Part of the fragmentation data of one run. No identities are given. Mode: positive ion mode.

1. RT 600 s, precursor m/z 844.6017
-----
117.0937(52)
389.2602(56)
447.3032(98)
505.3463(59)
563.3892(57)
621.4342(70)
679.4785(68)
737.5127(57)
841.6022(185)
841.9371(311)
842.2698(221)
842.6070(160)
842.9467(60)
844.6026(9999)
-----

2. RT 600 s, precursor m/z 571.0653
-----
90.9783(124)
158.9692(176)
160.9726(60)
226.9570(189)
322.8759(124)
337.1146(279)
365.1414(152)
380.2561(63)
389.2630(75)
390.8647(84)
447.3025(61)
569.1433(61)
569.3046(61)
571.0665(9999)
-----

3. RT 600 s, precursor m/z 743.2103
-----
226.9581(2868)
265.9709(3957)
389.2618(2278)
409.2776(3003)
438.2976(2568)
447.3065(3637)
467.3172(2749)
725.5148(9999)
725.8499(9701)
726.1812(2296)
737.5185(2314)
739.7592(2549)
740.0156(2595)
740.2685(2223)
-----

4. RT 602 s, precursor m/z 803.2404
-----
226.9566(300)
438.3005(302)
467.8259(141)
496.3420(146)
525.3660(190)
744.8582(374)
745.2037(271)
745.5268(190)
745.8659(122)
791.0583(126)
800.5433(123)
801.0688(157)
801.5600(240)
803.2408(9999)
-----

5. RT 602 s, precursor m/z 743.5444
-----
226.9567(3535)
265.9687(2976)
409.2761(2890)
409.7780(2245)
438.2961(2168)
467.3209(2322)
525.8675(2282)
554.3847(2274)
563.3915(2292)
725.5170(8485)
725.8489(9999)
726.1813(3332)
737.5216(3276)
740.0146(2610)
-----

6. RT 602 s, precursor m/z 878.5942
-----
843.5957(614)
844.0916(426)
844.6028(9999)
845.1040(9379)
845.6052(5786)
846.1100(2453)
846.6073(873)
-----

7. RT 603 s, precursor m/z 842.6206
-----
117.0945(7308)
175.1358(5988)
186.1292(6628)
226.9559(9959)
389.2626(7272)
447.3028(9130)
505.3454(9446)
563.3908(9959)
621.4293(9999)
679.4803(8758)
737.5163(6541)
738.5273(4438)
795.5563(5624)
839.5842(6126)
-----

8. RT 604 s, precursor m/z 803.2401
-----
226.9584(334)
409.2754(162)
447.3101(128)
467.3179(205)
525.3630(206)
554.3786(125)
583.4061(129)
744.8671(274)
745.1939(381)
745.5264(268)
745.8661(173)
783.5385(123)
801.5678(229)
803.2403(9999)
-----

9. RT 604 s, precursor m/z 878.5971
-----
226.9576(427)
843.5914(534)
844.1005(438)
844.6020(9696)
845.1030(9999)
845.6042(5815)
846.1084(1985)
846.6096(526)
-----

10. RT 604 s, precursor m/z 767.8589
-----
158.9682(573)
226.9569(2186)
362.9367(389)
430.9250(467)
744.5301(427)
744.8640(7978)
745.1975(9999)
745.5322(5571)
745.8646(3115)
746.2037(1396)
746.5413(417)
764.5490(660)
765.0477(559)
765.5369(370)
-----

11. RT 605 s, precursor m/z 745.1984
-----
409.2798(89)
438.2984(123)
438.8001(79)
447.3034(75)
467.3203(134)
496.3418(95)
525.8662(73)
679.4742(80)
725.5156(224)
725.8505(235)
726.1868(108)
737.5184(93)
743.5248(96)
745.1974(9999)
-----

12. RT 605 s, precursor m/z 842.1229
-----
117.0929(2768)
186.1307(2484)
226.9574(9999)
331.2176(2307)
389.2555(3677)
430.9252(3450)
447.3017(3332)
505.3498(4387)
563.3896(4408)
621.4367(4408)
679.4778(3368)
737.5175(2732)
838.3348(3170)
838.5739(3259)
-----

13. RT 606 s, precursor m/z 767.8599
-----
226.9581(1694)
362.9323(473)
725.8576(305)
744.1884(330)
744.5212(538)
744.8622(9106)
745.1971(9999)
745.5325(6396)
745.8642(3994)
746.2034(1774)
746.5328(589)
750.7746(343)
764.5423(708)
765.5369(473)
-----

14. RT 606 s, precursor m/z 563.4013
-----
90.9781(1750)
158.9683(5590)
226.9579(9999)
337.1132(856)
560.4055(425)
561.3825(649)
-----

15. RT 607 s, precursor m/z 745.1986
-----
380.2556(65)
389.2591(69)
409.2791(121)
438.2967(84)
447.3047(72)
467.3215(135)
496.3407(130)
525.3650(81)
679.4751(81)
725.5138(143)
725.8456(149)
726.1815(82)
737.5224(79)
745.1981(9999)
-----

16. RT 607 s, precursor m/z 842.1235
-----
158.9672(1798)
226.9578(9999)
294.9464(1966)
362.9355(2898)
389.2607(1882)
430.9217(2187)
447.3023(2164)
563.3904(2195)
621.4270(1935)
679.4742(2416)
838.3406(2938)
838.5858(2730)
838.8311(2569)
839.5913(2195)
-----

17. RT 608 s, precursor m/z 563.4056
-----
90.9779(2546)
158.9682(5790)
226.9584(9999)
240.9233(695)
251.1313(571)
294.9446(463)
337.1125(391)
362.9378(432)
560.5394(494)
560.7131(396)
561.0540(468)
561.3596(566)
561.4005(1044)
-----

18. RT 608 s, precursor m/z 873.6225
-----
226.9572(572)
265.9722(165)
362.9314(131)
420.8286(141)
621.4298(157)
803.2383(150)
844.5978(1815)
845.1056(1463)
845.6057(501)
871.1021(280)
871.3567(132)
871.5796(212)
872.1078(230)
873.6230(9999)
-----

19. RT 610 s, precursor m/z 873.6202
-----
117.0933(66)
226.9581(193)
389.2645(74)
447.3077(72)
563.3882(75)
621.4312(78)
679.4704(80)
844.6093(281)
845.1006(249)
845.6102(76)
851.9532(70)
852.2524(83)
871.5989(97)
873.6243(9999)
-----

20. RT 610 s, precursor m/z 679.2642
-----
226.9586(460)
337.1132(4670)
338.1170(1272)
365.1437(9999)
366.1474(1878)
-----

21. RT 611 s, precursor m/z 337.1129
-----
335.1887(1025)
335.2321(266)
337.1137(9999)
-----

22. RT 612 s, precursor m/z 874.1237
-----
226.9573(66)
621.4313(79)
872.1077(60)
872.6173(645)
874.1254(9999)
-----

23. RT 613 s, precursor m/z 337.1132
-----
335.1885(1074)
337.1130(9999)
-----

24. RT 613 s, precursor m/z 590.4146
-----
226.9585(60)
337.1120(54)
447.3065(64)
587.5618(154)
588.5587(63)
590.4144(9999)
-----

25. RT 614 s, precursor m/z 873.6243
-----
175.1367(52)
226.9564(68)
447.3030(60)
505.3463(66)
563.3894(84)
621.4324(50)
679.4774(67)
737.5146(69)
873.6232(9999)
-----

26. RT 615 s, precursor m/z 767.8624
-----
226.9571(698)
362.9329(337)
744.8629(9086)
745.1964(9999)
745.5322(6664)
745.8659(3376)
746.2007(1468)
746.5323(504)
764.5390(355)
764.8707(316)
-----

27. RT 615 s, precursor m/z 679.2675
-----
158.9679(315)
216.9253(309)
226.9548(677)
337.1120(4323)
338.1152(1026)
365.1449(9999)
366.1499(2313)
367.1486(391)
677.4753(310)
-----

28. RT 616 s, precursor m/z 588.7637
-----
226.9577(6204)
389.2640(3485)
409.2882(3799)
438.3003(4598)
447.2980(9999)
467.3240(5923)
505.3496(6375)
563.3911(5226)
564.3994(4043)
585.3871(4879)
-----

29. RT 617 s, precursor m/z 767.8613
-----
226.9582(1068)
744.8622(9052)
745.1968(9999)
745.5317(7065)
745.8643(3493)
746.2003(1512)
746.5343(549)
764.2064(451)
764.5379(559)
764.8759(316)
-----

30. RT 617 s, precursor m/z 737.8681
-----
175.1389(2937)
226.9568(4675)
380.2528(5356)
389.2574(3733)
409.2800(6435)
438.2978(9999)
447.3044(5361)
467.3198(7319)
467.8193(3806)
496.3403(4419)
496.8437(2922)
525.3618(3806)
583.4047(2856)
735.5052(2724)
-----

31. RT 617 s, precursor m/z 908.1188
-----
226.9565(759)
362.9312(449)
430.9241(425)
873.6226(9999)
874.1252(8256)
874.6277(5117)
875.1293(2126)
875.6251(779)
-----

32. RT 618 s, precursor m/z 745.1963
-----
409.2755(90)
438.2977(86)
438.8000(53)
447.3043(57)
467.3212(96)
467.8203(72)
496.3426(68)
496.8423(58)
525.3647(69)
525.8641(50)
554.3866(58)
679.4733(58)
737.5156(73)
745.1964(9999)
-----

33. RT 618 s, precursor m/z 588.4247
-----
90.9802(5352)
129.9907(4812)
158.9665(8339)
226.9583(6471)
255.1653(4230)
320.8640(4439)
331.2192(4149)
371.2577(4522)
380.2556(6847)
389.2611(9999)
438.2986(7258)
438.8019(4106)
447.3000(7842)
563.3742(4398)
-----

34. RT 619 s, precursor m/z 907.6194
-----
226.9569(1322)
362.9310(556)
430.9194(567)
873.4843(337)
873.6229(9735)
874.1242(9999)
874.6288(5497)
875.1251(2461)
875.6232(545)
903.6493(475)
904.1541(388)
904.6425(325)
-----

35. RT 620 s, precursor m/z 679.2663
-----
226.9558(753)
337.1119(5024)
338.1169(1050)
365.1444(9999)
366.1480(1944)
367.1477(471)
677.4617(363)
677.4984(449)
-----

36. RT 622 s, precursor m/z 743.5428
-----
226.9562(7255)
389.2609(6093)
409.2764(8056)
438.3013(9389)
438.7987(6635)
447.3020(7221)
467.3219(9086)
496.3434(9613)
496.8414(6186)
554.3813(8407)
583.4019(6308)
679.4742(9369)
737.5163(9999)
740.0152(7934)
-----

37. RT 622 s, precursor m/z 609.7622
-----
90.9784(334)
129.9923(199)
158.9660(196)
200.9544(251)
216.9286(155)
226.9571(337)
265.9671(142)
337.1123(376)
590.0833(474)
590.4184(428)
590.7484(320)
607.9266(384)
608.1805(541)
609.7611(9999)
-----

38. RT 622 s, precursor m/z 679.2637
-----
216.9282(325)
226.9567(337)
337.1125(4760)
338.1164(973)
365.1439(9999)
366.1472(2408)
-----

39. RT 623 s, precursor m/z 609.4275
-----
90.9791(118)
129.9898(248)
158.9665(277)
200.9572(166)
216.9276(80)
226.9577(255)
265.9714(210)
267.1594(80)
337.1104(159)
380.7686(140)
590.0803(294)
607.4045(99)
607.9179(225)
609.4269(9999)
-----

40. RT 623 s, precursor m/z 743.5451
-----
380.2569(5356)
409.2786(8744)
409.7770(4372)
438.2965(7607)
438.8021(4484)
447.3013(4409)
467.3217(7675)
467.8223(4851)
496.3412(9999)
496.8403(4550)
525.3656(7363)
554.3860(5082)
737.5156(5439)
740.0176(4287)
-----

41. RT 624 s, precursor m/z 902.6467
-----
226.9571(465)
362.9355(235)
389.2632(116)
430.9224(168)
563.3861(113)
873.6250(377)
874.1302(368)
874.6299(159)
900.2991(109)
900.6373(261)
900.8779(114)
900.9803(265)
901.1335(111)
902.6438(9999)
-----

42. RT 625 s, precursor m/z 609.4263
-----
90.9786(85)
129.9900(84)
158.9681(131)
226.9576(109)
265.9680(97)
337.1111(59)
371.2550(54)
447.3023(80)
505.3427(70)
607.9255(90)
609.4266(9999)
-----

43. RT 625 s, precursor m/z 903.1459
-----
226.9559(265)
362.9332(154)
430.9187(76)
563.3871(69)
679.4655(87)
737.5126(81)
745.1924(105)
873.6199(88)
874.1155(70)
900.2918(84)
900.6334(170)
901.3060(80)
901.6366(929)
903.1467(9999)
-----

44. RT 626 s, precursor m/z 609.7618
-----
158.9701(72)
226.9584(59)
389.2571(59)
447.2965(66)
607.9028(52)
609.7609(9999)
-----

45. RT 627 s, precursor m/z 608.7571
-----
129.9910(987)
158.9690(937)
226.9548(1218)
265.9701(619)
337.1121(528)
389.2641(685)
409.2729(386)
438.2966(399)
447.3048(751)
505.3484(690)
563.3914(470)
604.4842(388)
605.4336(512)
608.7542(9999)
-----

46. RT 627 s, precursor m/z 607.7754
-----
129.9899(7748)
158.9686(6938)
200.9587(3791)
226.9570(9999)
265.9697(9730)
337.1148(4292)
389.2606(4333)
409.2757(3042)
409.7785(3291)
447.3012(8041)
505.3484(4438)
525.8703(3103)
563.3884(4624)
604.4150(3728)
-----

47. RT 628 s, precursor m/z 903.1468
-----
226.9569(129)
430.9224(59)
447.2992(63)
505.3445(76)
563.3885(64)
621.4339(68)
737.5115(78)
900.6370(90)
900.9755(68)
901.6379(523)
903.1454(9999)
-----

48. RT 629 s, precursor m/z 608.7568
-----
129.9892(1058)
158.9675(884)
226.9572(1138)
265.9699(1128)
371.2516(646)
380.2560(855)
389.2597(1048)
409.2786(691)
438.3017(614)
447.3008(1318)
505.3471(1176)
563.3898(784)
605.4451(608)
608.7520(9999)
-----

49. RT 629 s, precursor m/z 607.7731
-----
90.9790(3381)
129.9897(6777)
158.9686(3989)
197.9771(3989)
226.9582(6215)
265.9688(9999)
389.2579(4480)
409.2767(5522)
429.2963(2398)
438.2970(4624)
447.3015(4450)
448.3052(2861)
505.3453(5102)
563.3890(5317)
-----

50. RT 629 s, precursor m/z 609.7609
-----
447.3053(67)
609.7606(9999)
-----

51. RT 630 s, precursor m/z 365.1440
-----
90.9783(7504)
158.9685(5551)
226.9564(2981)
363.2221(496)
365.1433(9999)
-----

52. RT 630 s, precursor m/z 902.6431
-----
226.9558(107)
505.3462(85)
563.3911(50)
679.4755(77)
900.6313(89)
902.6436(9999)
-----

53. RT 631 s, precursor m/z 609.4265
-----
447.3015(63)
609.4264(9999)
-----

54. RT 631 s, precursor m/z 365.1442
-----
90.9782(8398)
158.9682(5205)
161.0197(697)
226.9575(2475)
243.1072(788)
365.1450(9999)
-----

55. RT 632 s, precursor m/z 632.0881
-----
90.9786(1081)
158.9679(2888)
226.9568(7382)
362.9381(451)
609.4268(8363)
609.7614(9999)
610.0960(5781)
610.4274(2014)
610.7538(574)
628.4338(408)
628.7739(1877)
629.1085(3103)
629.4424(1623)
629.7767(757)
-----

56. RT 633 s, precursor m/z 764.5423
-----
216.9286(401)
226.9568(1156)
744.8600(8097)
745.1954(9684)
745.5293(5682)
745.8686(2745)
746.1927(1055)
761.7781(475)
762.0293(443)
762.2802(406)
764.5425(9999)
-----

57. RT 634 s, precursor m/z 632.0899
-----
90.9791(1162)
158.9681(3757)
226.9563(9999)
294.9429(498)
609.4258(8295)
609.7601(9159)
610.0950(3872)
610.4308(2822)
610.7603(800)
628.7736(5336)
629.1078(6928)
629.4427(5141)
629.7794(1153)
630.1141(486)
-----

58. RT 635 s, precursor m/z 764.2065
-----
158.9663(264)
216.9288(419)
226.9563(1108)
744.8598(5910)
745.1952(6639)
745.5291(4214)
745.8637(2209)
746.1997(831)
761.5270(360)
761.7798(525)
762.0292(436)
762.2785(347)
764.2079(9999)
-----

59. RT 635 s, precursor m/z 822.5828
-----
216.9275(348)
226.9561(798)
745.5266(226)
764.2075(207)
764.5439(220)
802.8981(365)
803.2338(443)
803.5757(180)
809.3150(220)
809.8148(231)
820.3165(375)
820.5639(379)
820.8214(366)
822.5852(9999)
-----

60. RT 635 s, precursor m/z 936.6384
-----
158.9685(406)
226.9557(1686)
362.9335(497)
902.6441(8549)
903.0308(418)
903.1433(9999)
903.6447(5458)
904.1489(2079)
904.6460(1246)
932.1569(594)
932.6645(3340)
933.1699(2663)
933.6591(1246)
934.1713(466)
-----

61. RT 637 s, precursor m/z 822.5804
-----
216.9262(262)
226.9570(740)
467.3204(242)
745.5289(253)
764.5454(209)
764.8770(193)
765.2098(283)
802.9034(294)
803.2396(357)
803.5696(270)
805.3151(216)
820.3173(211)
820.5709(355)
822.5834(9999)
-----

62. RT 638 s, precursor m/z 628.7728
-----
158.9679(146)
218.9256(145)
226.9576(209)
438.2961(81)
447.3011(88)
505.3354(81)
609.4241(223)
609.7607(121)
610.0927(69)
621.4302(67)
628.7726(9999)
-----

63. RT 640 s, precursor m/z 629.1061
-----
158.9678(69)
226.9564(184)
409.2771(61)
447.2974(58)
505.3418(63)
609.7612(66)
629.1061(9999)
-----

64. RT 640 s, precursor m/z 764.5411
-----
216.9266(117)
226.9559(400)
467.3181(135)
467.8195(110)
744.8585(1546)
745.1929(1987)
745.5265(1032)
745.8611(412)
746.1938(253)
761.7784(230)
762.0278(203)
762.2803(112)
762.5237(112)
764.5405(9999)
-----

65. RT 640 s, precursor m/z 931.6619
-----
90.9793(60)
99.0835(68)
158.9690(80)
226.9564(306)
447.3026(90)
563.3863(73)
564.3997(58)
621.4346(77)
795.5649(60)
902.6374(101)
903.1458(59)
911.6443(68)
929.6534(59)
931.6618(9999)
-----

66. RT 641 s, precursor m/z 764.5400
-----
158.9678(128)
216.9286(113)
218.9228(100)
226.9557(306)
744.8574(1096)
745.1944(1243)
745.5287(834)
745.8663(350)
746.1939(101)
761.5279(126)
761.7780(150)
762.0274(180)
762.2781(106)
764.5407(9999)
-----

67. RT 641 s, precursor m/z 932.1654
-----
186.1276(76)
226.9571(157)
389.2556(64)
447.3045(64)
505.3436(73)
679.4703(72)
737.5371(67)
902.6409(67)
930.6547(617)
932.1647(9999)
-----

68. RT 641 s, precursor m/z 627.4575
-----
158.9676(2888)
216.9286(4843)
218.9224(1546)
226.9570(9999)
351.2322(1302)
389.2637(1672)
409.7727(1522)
438.2977(1970)
447.3013(2668)
467.3172(1177)
496.3424(1467)
505.3455(2433)
563.3843(2386)
621.4310(2002)
-----

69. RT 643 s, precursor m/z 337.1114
-----
335.1897(1181)
337.1111(9999)
-----

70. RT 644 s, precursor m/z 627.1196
-----
90.9792(1643)
117.0934(1972)
158.9673(4951)
216.9270(5844)
218.9248(2359)
226.9571(9999)
389.2557(2673)
438.2954(1578)
438.7970(1723)
447.3011(2873)
505.3463(2359)
563.3857(2053)
621.4285(2544)
624.0504(1401)
-----

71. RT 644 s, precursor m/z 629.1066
-----
505.3426(54)
629.1074(9999)
-----

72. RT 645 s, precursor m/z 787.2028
-----
226.9560(762)
243.9481(302)
744.8560(568)
745.5397(302)
763.8735(328)
764.2061(9677)
764.5418(9999)
764.8760(6616)
765.2098(4006)
765.5421(1577)
765.8818(377)
766.2128(310)
783.5519(413)
-----

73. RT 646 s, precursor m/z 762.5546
-----
158.9676(3435)
216.9284(5629)
226.9579(9999)
352.9031(3112)
420.8927(2281)
438.2974(2095)
467.3189(2331)
496.3374(3549)
505.3439(2553)
525.3638(3005)
744.8621(6586)
745.1936(6913)
745.5267(3127)
760.5212(2302)
-----

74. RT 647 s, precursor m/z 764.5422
-----
158.9675(57)
226.9564(195)
409.2764(63)
438.2962(70)
467.3151(98)
496.3403(72)
525.3587(67)
554.3841(60)
744.8604(214)
745.1938(214)
745.5294(149)
761.7745(82)
762.0309(59)
764.5413(9999)
-----

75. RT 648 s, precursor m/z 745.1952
-----
90.9795(118)
117.0938(109)
129.9885(156)
158.9671(233)
226.9556(654)
265.9666(785)
554.3850(117)
583.4105(116)
728.7592(306)
729.0012(182)
729.2607(146)
729.5001(119)
741.9186(109)
745.1919(9999)
-----

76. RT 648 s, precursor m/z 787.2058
-----
226.9570(704)
763.5270(390)
764.2070(9037)
764.5419(9999)
764.8766(6957)
765.2106(3708)
765.5441(1605)
765.8794(520)
-----

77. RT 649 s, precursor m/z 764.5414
-----
226.9558(176)
438.2958(75)
467.3181(89)
496.3361(56)
525.3604(56)
554.3842(62)
679.4670(56)
744.8577(136)
745.1873(155)
745.5277(98)
745.8609(55)
761.7711(53)
762.0234(56)
764.5410(9999)
-----

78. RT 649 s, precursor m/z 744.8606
-----
90.9762(137)
129.9903(302)
157.1262(154)
158.9671(375)
226.9563(1499)
265.9682(648)
362.9376(188)
401.9452(185)
728.7551(306)
729.0040(343)
729.2569(186)
741.5248(183)
743.1047(207)
744.8606(9999)
-----

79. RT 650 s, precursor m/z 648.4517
-----
226.9573(352)
337.1111(9999)
338.1137(1349)
628.7708(3012)
629.1058(2842)
629.4416(1395)
629.7754(479)
648.4533(3938)
-----

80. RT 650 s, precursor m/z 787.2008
-----
226.9559(610)
764.2057(9042)
764.5405(9999)
764.8749(6938)
765.2084(3715)
765.5421(1777)
765.8801(732)
-----

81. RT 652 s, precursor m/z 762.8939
-----
158.9674(3808)
216.9274(3554)
226.9550(9999)
352.9037(2951)
409.2767(2898)
438.2953(3825)
447.3017(2793)
467.3209(4333)
496.3371(2715)
525.3612(3850)
554.3835(2793)
737.5121(2898)
744.8582(4143)
745.1913(4182)
-----

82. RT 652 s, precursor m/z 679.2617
-----
158.9676(434)
226.9562(688)
337.1129(4821)
338.1142(1332)
365.1436(9999)
366.1451(2185)
367.1479(317)
-----

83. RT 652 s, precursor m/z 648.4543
-----
226.9580(339)
337.1114(6752)
338.1147(961)
628.7713(774)
629.1069(906)
629.4356(383)
629.7740(334)
648.4537(9999)
-----

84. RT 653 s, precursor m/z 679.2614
-----
158.9676(381)
226.9556(540)
337.1115(5048)
338.1135(986)
365.1435(9999)
366.1466(2477)
367.1507(313)
-----

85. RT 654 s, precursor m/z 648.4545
-----
226.9551(142)
337.1111(4586)
338.1141(595)
628.7724(220)
629.1058(180)
648.4547(9999)
-----

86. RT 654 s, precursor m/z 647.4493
-----
226.9542(570)
337.1113(9999)
338.1132(935)
505.3428(388)
628.7734(626)
629.1055(566)
647.4459(4453)
-----

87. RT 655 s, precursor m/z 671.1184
-----
129.9915(441)
158.9656(1077)
197.9798(603)
226.9555(1988)
265.9675(1778)
647.4485(1244)
647.7830(474)
648.1182(9862)
648.4536(9999)
648.7866(6562)
649.1207(2829)
649.4615(1527)
651.7075(446)
651.9606(486)
-----

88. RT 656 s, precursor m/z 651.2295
-----
337.1112(1600)
338.1149(310)
647.7839(344)
648.1193(8593)
648.4541(9999)
648.7884(6474)
649.1232(2927)
649.4562(1047)
-----

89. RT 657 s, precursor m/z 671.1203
-----
129.9904(391)
158.9675(331)
226.9568(710)
265.9669(927)
647.4431(383)
647.7820(414)
648.1197(9984)
648.4544(9999)
648.7881(8305)
649.1227(2844)
649.4565(1081)
649.7925(376)
-----

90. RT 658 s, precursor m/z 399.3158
-----
90.9784(224)
129.9897(1199)
158.9727(236)
337.1145(360)
397.2943(266)
399.3143(9999)
-----

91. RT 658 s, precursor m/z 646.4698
-----
117.0932(520)
157.1080(438)
226.9567(706)
337.1103(9999)
351.2309(462)
389.2568(761)
409.2760(574)
447.3019(850)
467.3189(713)
467.8149(639)
505.3429(729)
563.3837(599)
583.4067(465)
621.4366(815)
-----

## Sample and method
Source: Homo sapiens
Acquired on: impact
Study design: Fecal metabolomics of children and adolescents with type 1 diabetes compared with healthy controls. Stool extracts were analysed by untargeted LC-MS/MS, with solvent, resuspension and no-injection blanks and standard mixes as controls.
Run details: clinical group: healthy; method: C18 reverse phase, positive ESI, Bruker Maxis Impact; extract: methanol-water (1:1); material: feces
Study: SEED Grants - - Fecal
